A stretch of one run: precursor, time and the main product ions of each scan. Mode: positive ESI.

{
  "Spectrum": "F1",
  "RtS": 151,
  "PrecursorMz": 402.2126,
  "mass_to_charge": [402.213,400.210,399.199,356.216,354.201,286.181,255.069,228.127,222.115,203.110,202.107,169.049,162.077,156.080,149.061,145.049,123.115,102.092,101.023,99.047,84.080],
  "rel_int": [18,12,5,5,8,4,5,11,4,17,100,5,11,6,5,34,14,5,7,5,4]
}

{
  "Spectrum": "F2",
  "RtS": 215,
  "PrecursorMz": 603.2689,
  "mass_to_charge": [434.183,433.175,419.160,417.169,416.168,415.164,397.151,281.092,265.082,264.083,263.081,246.073,245.070,228.063,227.059,209.050],
  "rel_int": [1,6,1,5,22,100,1,4,2,6,62,5,44,2,24,1]
}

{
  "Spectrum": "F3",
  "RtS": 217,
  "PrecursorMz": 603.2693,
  "mass_to_charge": [435.189,433.173,419.173,417.169,416.166,415.164,397.157,397.131,321.133,315.131,309.165,293.078,286.133,281.083,269.082,265.084,264.083,263.081,246.073,245.070,227.060,209.076,189.054,185.094,156.084,148.075,147.044,124.076],
  "rel_int": [4,5,4,7,15,100,4,4,4,6,4,4,4,6,4,4,9,65,8,40,21,5,4,4,4,4,5,12]
}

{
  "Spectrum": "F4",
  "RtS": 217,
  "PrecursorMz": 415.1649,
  "mass_to_charge": [413.260,413.176,412.253,397.169,380.276,327.058,312.157,293.085,287.167,281.092,264.083,263.080,245.070,241.074,229.081,228.063,227.058,210.151,209.050,193.095,171.101,161.096,149.055,130.084,117.068,111.079,96.082,84.082],
  "rel_int": [11,7,10,6,5,6,5,5,5,8,7,63,100,6,5,7,49,5,13,5,6,7,5,5,6,6,5,5]
}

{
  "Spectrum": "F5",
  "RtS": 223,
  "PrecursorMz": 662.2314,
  "mass_to_charge": [314.111,313.107,297.103,296.100,295.097,285.113,277.086,268.105,267.102,253.086,249.091,225.091,221.096],
  "rel_int": [2,10,3,19,100,3,2,4,23,2,3,1,1]
}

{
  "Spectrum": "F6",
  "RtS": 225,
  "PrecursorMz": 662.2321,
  "mass_to_charge": [314.110,313.108,297.103,296.101,295.097,285.112,277.086,268.105,267.102,253.087,249.092,225.093],
  "rel_int": [2,10,3,19,100,3,2,5,22,3,3,1]
}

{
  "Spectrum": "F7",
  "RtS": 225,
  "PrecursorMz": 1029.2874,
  "mass_to_charge": [703.307,702.187,701.183,700.178,699.174,698.213,697.182,410.088,391.068,389.077,388.079,387.076,375.082,371.073,370.070,369.128,369.066,369.021,353.102,343.088,327.083,325.071,311.095,297.115,182.084],
  "rel_int": [1,3,12,48,93,2,2,2,3,3,24,100,5,2,8,2,33,3,3,4,2,1,1,1,1]
}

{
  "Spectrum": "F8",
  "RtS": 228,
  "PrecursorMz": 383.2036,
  "mass_to_charge": [383.206,381.230,381.181,366.188,365.196,343.084,336.231,311.146,264.163,260.154,259.146,251.130,239.128,196.108,177.061,154.086,151.110,135.116,121.062,107.087],
  "rel_int": [100,12,12,5,8,4,5,9,5,5,10,5,5,5,5,5,7,6,8,7]
}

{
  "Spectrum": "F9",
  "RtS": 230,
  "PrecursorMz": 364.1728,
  "mass_to_charge": [348.218,348.175,346.162,345.208,328.190,302.168,283.116,273.127,246.145,180.069,175.110,171.104,162.108,159.115,150.094,147.118,147.043,145.102,143.083,133.100,132.082,130.088,119.077,109.101,107.086,105.071,91.053,84.081],
  "rel_int": [45,43,100,30,32,29,39,26,36,26,43,26,27,38,31,31,26,39,26,47,58,28,30,41,25,30,33,33]
}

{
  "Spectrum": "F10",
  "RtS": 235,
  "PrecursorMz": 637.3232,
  "mass_to_charge": [637.323,514.237,513.246,512.240,510.226,492.183,470.264,469.257,468.252,383.199,369.227,367.212,346.179,345.177,344.173,343.166,333.068,325.164,311.087,305.150,303.136,299.176,287.140,271.142,257.127],
  "rel_int": [35,1,4,14,1,1,5,16,2,1,2,2,3,20,100,33,3,1,1,4,2,1,5,1,1]
}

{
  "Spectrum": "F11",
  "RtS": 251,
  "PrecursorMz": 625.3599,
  "mass_to_charge": [625.357,623.032,622.030,595.342,594.337,593.334,558.015,541.011,540.006,477.988,475.995,470.255,469.254,468.250,455.988,415.971,413.977,393.971,367.208,353.231,345.178,344.174,343.165,331.953,329.148,302.158,301.155,289.943],
  "rel_int": [1,23,100,3,13,34,5,3,11,5,3,3,16,44,3,2,2,4,3,1,4,19,7,2,2,1,5,1]
}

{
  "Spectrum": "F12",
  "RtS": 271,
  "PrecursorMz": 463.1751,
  "mass_to_charge": [461.284,461.252,460.311,445.162,427.153,409.146,399.154,381.144,295.103,291.099,280.104,279.101,275.200,261.092,255.096,254.088,253.087,251.104,225.092,159.081,157.062,152.058,147.116,147.044,145.063,133.065,110.072,107.048],
  "rel_int": [15,16,9,22,40,26,10,12,18,14,17,48,9,17,11,17,100,15,18,21,12,15,9,10,17,52,9,20]
}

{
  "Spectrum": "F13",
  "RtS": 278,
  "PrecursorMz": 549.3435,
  "mass_to_charge": [549.343,547.336,426.272,425.267,424.259,352.236,302.192,301.187,300.184,299.176,285.159,227.156],
  "rel_int": [29,1,5,20,11,1,3,21,100,47,1,2]
}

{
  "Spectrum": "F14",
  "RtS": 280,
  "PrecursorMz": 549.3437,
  "mass_to_charge": [549.343,547.342,427.278,426.275,425.266,424.260,352.241,302.187,301.189,300.184,299.177,285.160,253.138,227.155],
  "rel_int": [29,3,2,10,18,10,1,2,24,100,44,1,1,2]
}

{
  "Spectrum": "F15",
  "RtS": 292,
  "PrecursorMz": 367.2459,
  "mass_to_charge": [367.247,365.188,352.254,305.125,303.189,285.077,221.089,201.127,182.120,179.110,179.071,163.110,157.102,147.079,145.101,135.083,133.104,131.088,129.072,124.048,123.041,121.061,119.085,109.100],
  "rel_int": [100,12,10,9,8,5,7,7,6,5,14,7,6,6,6,9,8,6,5,6,10,9,6,8]
}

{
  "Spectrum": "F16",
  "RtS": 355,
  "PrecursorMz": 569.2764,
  "mass_to_charge": [569.276,567.370,567.257,551.255,541.270,524.252,523.231,437.193,323.145,322.958,311.152,299.258,293.212,277.141,273.154,267.116,265.137,265.102,253.139,235.134,211.148,209.076,175.116,147.079,145.101,138.063,121.103],
  "rel_int": [100,3,7,1,2,2,3,2,3,1,2,2,1,1,2,1,1,1,1,2,2,1,1,2,1,1,1]
}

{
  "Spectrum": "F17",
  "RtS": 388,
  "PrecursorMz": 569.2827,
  "mass_to_charge": [569.275,567.378,567.334,567.249,552.271,551.265,444.187,439.213,397.202,307.147,291.124,284.113,275.164,267.106,237.109,209.091,169.102,123.042],
  "rel_int": [100,10,13,16,7,9,5,6,19,5,6,5,5,6,7,7,6,6]
}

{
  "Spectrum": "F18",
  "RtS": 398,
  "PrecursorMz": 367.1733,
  "mass_to_charge": [365.268,365.204,348.260,347.256,337.069,307.159,305.167,263.018,237.109,165.126,159.116,135.079,121.063],
  "rel_int": [100,6,13,30,7,5,5,5,10,6,6,5,8]
}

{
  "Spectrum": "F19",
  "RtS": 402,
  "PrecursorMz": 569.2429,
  "mass_to_charge": [569.240,567.365,567.254,566.251,538.261,525.273,524.267,524.235,523.271,507.235,505.266,503.246,495.282,477.250,435.258,297.130,255.127,251.127,237.106,209.079,203.107,197.080,193.084,181.086,179.069,159.118,119.083],
  "rel_int": [100,9,20,9,4,8,6,5,31,7,7,4,7,5,5,4,4,4,6,4,4,4,5,5,5,5,5]
}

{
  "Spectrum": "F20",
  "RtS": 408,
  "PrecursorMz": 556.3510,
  "mass_to_charge": [556.351,554.372,554.281,553.382,553.275,553.234,425.212,279.119,277.139,237.108,235.170,235.131,197.078,190.093,181.912,144.074,124.076,123.043,113.055,91.053,89.061],
  "rel_int": [100,4,9,3,13,10,3,3,3,4,3,4,4,2,3,3,3,3,3,3,6]
}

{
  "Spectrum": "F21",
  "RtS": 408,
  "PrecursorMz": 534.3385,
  "mass_to_charge": [534.341,531.344,341.158,197.077,133.086,123.035],
  "rel_int": [100,4,2,3,2,3]
}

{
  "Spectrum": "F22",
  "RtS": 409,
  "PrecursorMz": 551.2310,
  "mass_to_charge": [551.230,549.325,548.296,523.236,521.258,507.238,492.214,479.238,257.130,144.078],
  "rel_int": [100,6,4,4,3,7,5,5,3,2]
}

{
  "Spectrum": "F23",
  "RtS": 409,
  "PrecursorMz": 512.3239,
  "mass_to_charge": [512.325,509.816,509.311,325.163,323.157,312.284,247.077,237.106,221.112,209.074,181.080,177.112,157.016,145.103,139.022,123.043],
  "rel_int": [100,3,5,3,3,4,2,3,2,3,4,4,3,3,2,4]
}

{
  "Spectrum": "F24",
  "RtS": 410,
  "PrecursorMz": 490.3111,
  "mass_to_charge": [490.310,488.320,487.302,481.263,403.211,199.148,179.105,165.090,89.059,81.071],
  "rel_int": [100,3,3,2,2,3,2,4,5,2]
}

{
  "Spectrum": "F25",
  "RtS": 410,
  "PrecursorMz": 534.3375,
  "mass_to_charge": [534.337,532.253,508.206,337.128,329.168,255.119,239.083,211.062,198.086,177.114,138.092,137.057,133.085,123.081,123.041,99.117,89.059],
  "rel_int": [100,2,2,2,2,2,2,2,2,3,2,3,5,3,4,2,5]
}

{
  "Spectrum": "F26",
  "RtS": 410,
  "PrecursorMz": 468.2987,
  "mass_to_charge": [468.298,466.301,465.294,411.213,295.154,242.951,223.095,173.122,165.090,155.010,133.087,119.088,95.085,89.060,71.088],
  "rel_int": [100,5,5,5,5,7,4,3,5,3,5,6,4,7,3]
}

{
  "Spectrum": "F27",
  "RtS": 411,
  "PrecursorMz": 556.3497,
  "mass_to_charge": [556.351,554.284,553.395,553.280,535.275,527.285,526.291,525.289,524.278,523.271,522.264,496.290,495.275,479.262,465.231,453.265,435.216,423.263,311.143,223.097,199.101,197.082,181.086,179.068,137.056,133.087,123.043,95.086],
  "rel_int": [47,55,2,100,4,2,3,8,11,16,2,2,3,2,2,2,2,3,2,2,1,3,2,2,2,2,3,2]
}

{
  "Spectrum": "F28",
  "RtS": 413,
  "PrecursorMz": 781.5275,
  "mass_to_charge": [781.529,779.401,123.077],
  "rel_int": [100,1,2]
}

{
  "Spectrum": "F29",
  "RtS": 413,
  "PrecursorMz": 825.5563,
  "mass_to_charge": [825.555,301.143,211.091,137.061,123.041],
  "rel_int": [100,2,3,3,3]
}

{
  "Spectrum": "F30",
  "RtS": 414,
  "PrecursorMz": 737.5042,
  "mass_to_charge": [737.502,437.192,341.156,323.153,237.109,223.092,211.094,197.081,123.078],
  "rel_int": [100,2,2,2,3,3,2,2,4]
}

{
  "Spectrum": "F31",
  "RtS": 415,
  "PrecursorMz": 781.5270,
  "mass_to_charge": [781.527,779.491,375.269,238.035,235.093,231.137,195.100,179.067],
  "rel_int": [100,6,5,4,5,4,4,5]
}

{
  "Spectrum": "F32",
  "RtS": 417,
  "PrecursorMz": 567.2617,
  "mass_to_charge": [567.260,565.347,565.244,564.478,549.254,540.257,539.263,538.246,537.244,524.279,523.268,496.252,495.272,494.230,493.262,480.207,467.243,465.208,277.176,237.110,235.131,211.096,209.078,197.076,193.086,181.088,163.112,137.056],
  "rel_int": [100,2,79,1,2,2,5,2,2,2,10,1,3,3,3,2,2,2,2,3,2,1,2,2,2,2,1,2]
}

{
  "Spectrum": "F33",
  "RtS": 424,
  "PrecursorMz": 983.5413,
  "mass_to_charge": [983.545,981.490,365.246],
  "rel_int": [100,4,4]
}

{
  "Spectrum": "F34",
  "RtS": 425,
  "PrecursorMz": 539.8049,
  "mass_to_charge": [539.803,538.259,537.389,537.310,537.245,527.316,526.313,525.805,476.778,469.773,413.225,412.730,297.138,295.154,281.136,265.100,264.129,259.121,237.149,237.109,223.094,209.078,195.100,179.105,123.044],
  "rel_int": [100,5,6,6,6,6,7,11,5,7,8,18,6,5,6,6,7,7,5,15,5,6,8,7,10]
}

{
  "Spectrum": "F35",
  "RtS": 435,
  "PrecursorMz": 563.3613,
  "mass_to_charge": [563.358,561.398,560.348,524.277,523.270,519.246,495.271,337.163,321.244,297.130,291.118,267.120,237.108,209.078,197.077,133.084,109.067,107.081],
  "rel_int": [100,29,5,5,33,6,10,5,4,5,5,6,4,8,10,5,4,4]
}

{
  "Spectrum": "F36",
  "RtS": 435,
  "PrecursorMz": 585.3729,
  "mass_to_charge": [585.373,583.353,583.293,583.255,540.240,527.222,409.219,351.194,344.215,275.202,269.138,267.126,237.106,210.118,209.076,197.132,195.097,193.083,133.094,123.119,123.080,97.066],
  "rel_int": [100,4,14,10,5,4,4,4,4,4,6,5,7,4,4,4,4,4,4,4,8,4]
}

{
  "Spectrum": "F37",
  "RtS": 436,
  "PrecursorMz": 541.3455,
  "mass_to_charge": [541.344,539.336,539.268,538.264,295.151,267.125,237.112,223.096,209.078,197.082,195.106,181.049,179.068,137.062],
  "rel_int": [100,5,5,5,5,5,8,7,5,5,4,4,9,5]
}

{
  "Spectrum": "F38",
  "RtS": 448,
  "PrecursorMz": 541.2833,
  "mass_to_charge": [541.282,539.391,539.256,538.260,512.243,497.296,465.223,453.226,439.212,341.324,340.322,295.153,283.266,269.136,237.111,223.099,179.066,137.056,123.114,123.083,123.041,80.948],
  "rel_int": [100,3,6,9,4,7,4,3,3,7,26,5,10,3,2,3,3,4,5,4,3,3]
}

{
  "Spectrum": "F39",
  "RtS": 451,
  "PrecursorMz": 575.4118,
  "mass_to_charge": [575.414,573.387,535.279,443.227,295.150,263.160,237.105,217.157,197.078,183.064,179.107,123.081,123.041],
  "rel_int": [100,4,2,3,3,2,2,3,2,3,3,3,5]
}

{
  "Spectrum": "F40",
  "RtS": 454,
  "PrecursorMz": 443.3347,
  "mass_to_charge": [443.333,441.339,255.126,237.109,193.084,161.133,145.104,123.119,123.042,121.062,95.085],
  "rel_int": [100,4,3,5,5,4,4,6,5,4,4]
}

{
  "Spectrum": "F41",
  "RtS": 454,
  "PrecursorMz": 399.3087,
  "mass_to_charge": [399.307,397.179,209.077,137.057],
  "rel_int": [100,5,14,5]
}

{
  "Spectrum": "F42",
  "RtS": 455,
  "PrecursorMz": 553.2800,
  "mass_to_charge": [553.282,551.365,551.262,550.637,536.272,535.276,535.238,525.269,524.261,523.282,522.258,495.275,492.248,462.239,451.210,295.152,293.123,209.077,195.094,181.083,123.041,109.103,95.086],
  "rel_int": [100,8,40,6,5,11,4,6,7,5,4,6,6,4,4,5,5,4,5,4,10,4,6]
}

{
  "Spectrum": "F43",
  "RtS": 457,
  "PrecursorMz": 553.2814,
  "mass_to_charge": [553.280,551.369,551.267,550.632,536.280,535.262,525.275,523.298,510.229,509.264,479.283,463.249,462.238,421.217,335.185,319.196,311.144,291.158,267.157,259.103,237.109,235.130,231.056,195.099,185.132,181.079,137.055,123.040],
  "rel_int": [100,6,29,4,6,13,4,4,6,6,4,5,4,3,3,3,4,5,4,3,7,5,4,4,5,5,3,6]
}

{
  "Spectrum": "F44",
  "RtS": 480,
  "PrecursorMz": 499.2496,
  "mass_to_charge": [497.357,497.279,496.289,442.218,441.216,385.161,369.187,369.147,353.192,309.177,267.120,209.078,197.081,193.083,181.082,179.106,179.068,137.056,133.101,123.040,95.087],
  "rel_int": [5,100,2,13,26,6,5,3,3,3,4,6,5,3,5,3,3,4,2,6,4]
}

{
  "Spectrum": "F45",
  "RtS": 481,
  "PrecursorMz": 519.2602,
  "mass_to_charge": [519.261,517.383,494.256,493.255,463.250,462.237,364.175,363.173,308.118,307.111,293.134,251.045,235.130,139.074,123.042,91.055],
  "rel_int": [100,5,2,2,2,3,3,8,2,4,2,6,2,2,2,2]
}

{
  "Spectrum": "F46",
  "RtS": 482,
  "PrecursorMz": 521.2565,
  "mass_to_charge": [521.254,519.262,519.152,494.262,493.258,479.234,463.247,462.246,450.271,449.275,433.203,419.218,277.142,211.096,197.075,181.086,179.069,153.050,123.043],
  "rel_int": [100,42,1,2,4,1,1,4,1,2,1,1,1,1,1,1,1,1,1]
}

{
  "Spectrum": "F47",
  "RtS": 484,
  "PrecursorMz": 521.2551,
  "mass_to_charge": [521.254,519.372,519.260,519.185,518.395,506.241,494.249,493.262,479.227,474.077,463.244,462.243,450.269,449.269,449.221,448.218,447.221,434.248,433.247,433.208,295.151,237.107,231.105,177.090,123.041],
  "rel_int": [100,1,22,1,1,2,1,3,1,1,5,7,2,4,1,1,1,2,1,3,2,1,1,1,1]
}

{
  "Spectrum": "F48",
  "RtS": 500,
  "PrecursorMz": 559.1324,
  "mass_to_charge": [559.129,557.415,557.250,556.236,501.394,311.145,295.150,253.141,253.103,249.150,237.111,223.097,211.094,209.078,193.086,177.092,155.106,139.075,137.058,123.041,95.085],
  "rel_int": [100,7,3,3,6,5,6,4,5,4,6,3,6,5,6,3,3,4,5,12,4]
}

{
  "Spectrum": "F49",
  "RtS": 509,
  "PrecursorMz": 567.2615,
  "mass_to_charge": [567.260,565.326,565.245,564.611,539.269,524.271,523.269,506.257,505.260,495.270,494.230,479.279,477.266,454.247,451.286,323.152,311.151,310.312,293.138,282.280,253.136,223.094,211.101,209.080,181.085,137.058,123.082,123.040],
  "rel_int": [100,6,13,5,11,11,18,11,22,6,7,5,5,4,4,5,4,4,5,3,3,5,3,5,4,5,3,3]
}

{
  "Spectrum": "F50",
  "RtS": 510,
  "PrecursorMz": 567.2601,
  "mass_to_charge": [567.260,565.252,564.598,539.264,524.287,523.276,507.324,506.253,505.261,504.241,503.249,496.272,495.276,477.260,454.251,435.245,381.193,323.147,310.309,295.152,282.280,263.127,253.104,251.118,237.108,195.101,137.055,123.042],
  "rel_int": [100,16,8,14,7,11,6,10,20,9,6,6,7,8,7,9,6,7,15,14,13,6,6,6,12,8,10,8]
}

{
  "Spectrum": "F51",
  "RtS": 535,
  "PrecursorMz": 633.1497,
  "mass_to_charge": [633.150,631.449,631.325,385.183,373.099,367.171,358.069,357.061,356.067,355.068,343.010,342.772,331.142,323.148,299.062,295.151,277.144,225.055,223.093,197.079,195.099,181.083,179.065,123.040],
  "rel_int": [100,2,3,2,2,2,2,3,2,3,2,2,2,2,2,2,2,3,3,4,3,5,2,6]
}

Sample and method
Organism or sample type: Ceratotherium simum simum
Acquired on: maXis
Preparation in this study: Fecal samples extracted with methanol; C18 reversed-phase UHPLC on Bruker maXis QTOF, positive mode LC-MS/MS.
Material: feces
Extract: methanol
Method: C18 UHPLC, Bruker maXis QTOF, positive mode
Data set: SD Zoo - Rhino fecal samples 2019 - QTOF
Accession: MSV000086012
